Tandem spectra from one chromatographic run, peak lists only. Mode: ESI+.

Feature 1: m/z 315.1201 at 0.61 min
# Ion m/z|I(rel)
297.129|0.040
293.890|0.035
239.013|0.044
234.009|0.040
186.089|0.033
184.043|0.033
182.048|0.035
150.065|0.181
149.059|1.000
128.073|0.053
106.035|0.033
105.033|0.136
90.052|0.033
84.959|0.035

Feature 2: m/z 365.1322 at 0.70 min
# Ion m/z|I(rel)
365.134|1.000
363.097|0.083
338.155|0.108
323.058|0.128
317.012|0.094
316.854|0.083
302.955|0.101
280.183|0.087
265.023|0.132
254.916|0.094
179.109|0.132
151.148|0.094
126.092|0.128
122.055|0.087

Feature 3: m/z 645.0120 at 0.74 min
# Ion m/z|I(rel)
645.008|1.000
550.145|0.366
547.931|0.354
456.283|0.354
445.667|0.305
425.077|0.366
394.790|0.268
355.265|0.268
337.104|0.256
296.014|0.256
249.040|0.281
216.921|0.329
149.056|0.342
132.043|0.305

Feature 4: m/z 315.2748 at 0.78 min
# Ion m/z|I(rel)
315.275|0.057
311.042|0.045
291.011|0.047
290.073|0.045
216.143|0.044
211.979|0.044
208.066|0.041
195.066|0.065
151.065|0.081
150.063|0.163
149.060|1.000
149.017|0.051
122.027|0.041
105.033|0.122

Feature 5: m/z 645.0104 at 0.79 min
# Ion m/z|I(rel)
622.021|0.714
588.242|0.629
575.847|0.658
566.599|0.658
538.764|0.743
516.994|0.800
507.556|0.915
445.041|0.658
428.879|0.943
411.050|0.629
395.030|0.772
309.953|0.629
252.058|0.629
196.001|1.000

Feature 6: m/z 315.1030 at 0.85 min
# Ion m/z|I(rel)
313.116|0.038
291.901|0.041
259.977|0.038
215.062|0.056
213.043|0.040
195.131|0.035
193.027|0.038
174.149|0.035
171.959|0.034
150.061|0.135
149.956|0.044
149.059|1.000
130.061|0.038
105.033|0.107

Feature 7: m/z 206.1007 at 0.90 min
# Ion m/z|I(rel)
189.074|0.111
188.070|1.000
171.039|0.021
170.061|0.023
159.091|0.081
147.063|0.028
146.060|0.258
144.080|0.088
143.073|0.055
142.065|0.023
132.082|0.057
130.064|0.022
118.064|0.075
115.052|0.032

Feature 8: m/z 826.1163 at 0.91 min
# Ion m/z|I(rel)
698.082|0.070
623.036|0.256
622.030|1.000
544.874|0.085
541.006|0.063
492.942|0.076
433.871|0.067
415.961|0.067
316.941|0.067
276.978|0.083
245.938|0.061
205.098|0.323
204.052|0.063
188.070|0.269

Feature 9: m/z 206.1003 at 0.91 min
# Ion m/z|I(rel)
199.962|0.011
189.074|0.129
188.071|1.000
170.061|0.011
159.092|0.079
147.063|0.024
146.059|0.277
144.080|0.096
143.070|0.023
132.080|0.047
119.065|0.025
118.066|0.091
117.052|0.014
115.054|0.015

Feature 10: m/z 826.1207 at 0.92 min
# Ion m/z|I(rel)
730.836|0.080
626.331|0.074
623.025|0.200
622.026|1.000
600.688|0.074
485.192|0.074
348.024|0.113
314.835|0.078
207.987|0.087
205.094|0.145
190.185|0.078
188.071|0.193
159.092|0.085
146.060|0.179

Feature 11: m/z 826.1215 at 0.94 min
# Ion m/z|I(rel)
687.545|0.079
644.007|0.093
623.021|0.158
622.029|1.000
561.036|0.077
558.031|0.071
539.994|0.087
308.941|0.066
293.937|0.066
206.094|0.079
205.094|0.351
203.050|0.151
189.072|0.079
188.070|0.261

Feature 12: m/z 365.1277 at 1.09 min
# Ion m/z|I(rel)
363.115|0.625
361.982|0.800
357.235|0.600
337.956|0.800
323.355|1.000
308.163|0.800
257.043|0.600
235.113|0.575
229.174|0.700
207.024|0.900
203.998|0.800
136.011|0.700
132.104|0.650
130.058|0.725

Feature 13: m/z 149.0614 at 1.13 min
# Ion m/z|I(rel)
149.060|1.000
132.001|0.076
130.005|0.058
128.024|0.055
127.100|0.061
126.999|0.117
125.043|0.093
108.057|0.064
97.991|0.073

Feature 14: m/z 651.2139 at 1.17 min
# Ion m/z|I(rel)
630.993|0.105
622.031|0.100
607.508|0.080
578.061|0.100
539.773|0.085
528.045|0.140
470.149|0.077
435.475|0.125
357.062|0.071
338.114|0.259
337.104|1.000
314.866|0.085
312.016|0.083
247.092|0.083

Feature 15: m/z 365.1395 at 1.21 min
# Ion m/z|I(rel)
340.026|0.677
339.924|0.794
336.001|0.882
335.192|0.736
321.191|0.765
305.241|0.853
295.892|0.882
291.054|0.647
282.964|0.706
245.935|0.794
237.864|0.912
158.056|1.000
151.100|0.677
136.929|0.824

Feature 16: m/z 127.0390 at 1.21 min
# Ion m/z|I(rel)
127.037|1.000
120.984|0.038
109.033|0.038
108.978|0.043
107.021|0.055
102.969|0.058
86.096|0.049
85.963|0.055
84.958|0.139
84.041|0.064
81.032|0.060

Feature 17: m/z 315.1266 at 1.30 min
# Ion m/z|I(rel)
281.222|0.039
270.166|0.041
268.200|0.046
249.045|0.057
245.977|0.038
213.998|0.052
201.000|0.047
195.945|0.039
193.089|0.039
173.133|0.046
150.062|0.246
149.061|1.000
130.994|0.038
105.031|0.142

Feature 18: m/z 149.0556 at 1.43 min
# Ion m/z|I(rel)
138.035|0.829
138.001|0.902
132.102|0.537
131.998|0.512
130.085|0.634
130.052|0.829
115.021|1.000
107.051|0.463
105.033|0.902
104.042|0.610
102.042|0.488

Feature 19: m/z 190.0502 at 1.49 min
# Ion m/z|I(rel)
190.046|0.601
180.063|0.058
179.044|0.071
171.100|0.106
168.036|0.096
167.975|0.096
166.027|0.090
163.057|0.161
162.053|1.000
162.005|0.061
148.033|0.093
125.094|0.244
123.121|0.087
74.972|0.074

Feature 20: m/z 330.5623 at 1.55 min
# Ion m/z|I(rel)
300.042|0.208
282.028|0.701
271.970|0.086
264.018|0.178
254.033|0.089
238.031|0.097
229.160|0.148
220.018|0.081
208.065|0.243
190.050|0.205
162.054|0.442
149.060|1.000
134.062|0.100
105.033|0.116

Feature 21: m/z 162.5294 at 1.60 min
# Ion m/z|I(rel)
160.031|0.333
153.115|0.198
153.024|0.296
151.041|0.358
144.044|1.000
134.061|0.284
129.056|0.198
128.029|0.358
122.007|0.457
116.038|0.506
106.065|0.309
105.032|0.235

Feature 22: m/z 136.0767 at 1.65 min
# Ion m/z|I(rel)
136.074|1.000
125.019|0.082
118.061|0.095
117.034|0.132
115.051|0.053
113.017|0.109
112.042|0.095
106.989|0.062
105.015|0.072
79.050|0.062

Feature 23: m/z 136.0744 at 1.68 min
# Ion m/z|I(rel)
136.075|1.000
124.866|0.047
119.035|0.086
105.033|0.271
97.004|0.071

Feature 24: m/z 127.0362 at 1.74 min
# Ion m/z|I(rel)
127.037|1.000
114.022|0.067
109.028|0.103
105.021|0.079
84.959|0.508

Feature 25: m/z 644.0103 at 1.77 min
# Ion m/z|I(rel)
644.008|1.000
642.009|0.121
641.007|0.228
607.244|0.082
602.030|0.152
556.513|0.085
551.070|0.093
535.041|0.113
533.998|0.082
463.527|0.110
375.971|0.110
373.985|0.096
305.015|0.087
197.132|0.087

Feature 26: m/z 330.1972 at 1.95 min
# Ion m/z|I(rel)
323.232|0.092
321.983|0.089
298.696|0.100
265.907|0.089
256.141|0.095
235.122|0.129
213.126|0.126
201.029|0.083
183.151|0.109
156.078|0.189
149.061|1.000
129.141|0.100
120.083|0.097
86.095|0.089

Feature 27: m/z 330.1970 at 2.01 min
# Ion m/z|I(rel)
297.230|0.114
274.156|0.153
270.930|0.136
260.092|0.169
237.063|0.146
201.118|0.110
195.115|0.198
173.127|0.195
169.030|0.110
156.076|0.156
149.060|1.000
120.081|0.198
116.063|0.172
106.040|0.117

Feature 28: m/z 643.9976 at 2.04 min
# Ion m/z|I(rel)
641.014|0.653
622.019|0.837
531.176|0.571
525.678|0.551
516.899|0.612
515.945|1.000
410.263|0.714
408.653|0.612
372.967|0.633
332.936|0.694
310.999|0.490
280.912|0.510
185.137|0.490
86.090|0.571

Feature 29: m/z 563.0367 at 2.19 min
# Ion m/z|I(rel)
561.309|0.084
502.754|0.072
499.044|0.070
439.196|0.122
400.713|0.072
363.015|0.070
354.893|0.077
338.196|0.106
311.031|0.070
293.012|1.000
292.972|0.077
215.022|0.077
207.106|0.074
167.016|0.067

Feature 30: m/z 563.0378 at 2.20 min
# Ion m/z|I(rel)
432.982|0.048
426.197|0.048
371.099|0.061
368.128|0.054
311.023|0.145
295.016|0.084
294.020|0.067
293.014|1.000
292.780|0.051
274.034|0.053
271.030|0.107
215.138|0.048
186.084|0.064
156.016|0.076

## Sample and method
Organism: Homo sapiens
Instrument: impact
Method: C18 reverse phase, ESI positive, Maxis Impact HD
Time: day 2
Extract: ethanol-water (9:1)
Material: feces
Clinical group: healthy
Dataset: Malawi Legume Study
Tags: Stool, metabolomics
